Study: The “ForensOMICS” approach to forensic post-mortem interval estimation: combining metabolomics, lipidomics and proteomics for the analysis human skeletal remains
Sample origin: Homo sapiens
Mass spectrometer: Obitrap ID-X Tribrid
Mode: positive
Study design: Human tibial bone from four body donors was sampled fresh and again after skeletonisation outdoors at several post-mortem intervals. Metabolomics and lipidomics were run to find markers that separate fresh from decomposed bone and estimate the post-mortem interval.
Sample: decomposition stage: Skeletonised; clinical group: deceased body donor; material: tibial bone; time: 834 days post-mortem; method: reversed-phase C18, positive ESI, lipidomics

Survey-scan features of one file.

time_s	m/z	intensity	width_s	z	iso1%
299	1033.6951	2.9e5	10	1	66
299	1045.6737	5.7e5	6	1	77
299	1090.7315	4.9e5	6	-	-
300	1064.7153	5.7e5	6	1	69
300	1041.6394	3.2e5	6	1	51
301	1019.6578	6.9e5	6	1	76
301	1091.7346	3.3e5	6	-	-
301	717.5558	2.5e5	6	-	-
302	622.5408	2.4e5	6	1	59
307	901.6252	5.5e5	2	-	-
307	778.5491	5.4e5	3	-	-
307	563.7377	4.0e5	3	-	-
307	432.2809	3.7e5	3	-	-
307	480.3902	3.6e5	2	1	32
307	453.3985	3.2e5	2	-	-
307	541.4502	3.1e5	3	-	-
307	628.4267	3.0e5	5	1	64
307	467.4143	2.9e5	2	-	-
307	541.4149	2.9e5	3	-	-
307	781.6535	2.8e5	9	-	-
307	423.3882	2.7e5	2	-	-
307	536.4889	2.7e5	7	1	56
307	729.5508	2.6e5	6	-	-
307	980.7122	2.5e5	6	1	46
307	844.5864	2.5e5	3	-	-
307	909.6209	2.3e5	2	-	-
307	727.5263	2.2e5	2	-	-
310	755.5667	5.5e5	10	1	45
310	592.4939	3.6e5	9	-	-
311	497.3536	4.2e5	6	1	40
313	726.5885	7.0e5	6	-	-
313	850.2507	5.6e5	6	1	73
313	806.6728	4.5e5	10	1	68
313	1081.6946	2.8e5	9	-	-
313	805.5736	2.7e5	4	-	-
313	511.4406	2.4e5	6	-	-
314	1005.7319	6.7e5	7	1	66
314	1050.7896	5.2e5	6	1	61
314	1027.7139	4.4e5	6	1	63
314	878.2817	3.8e5	4	1	89
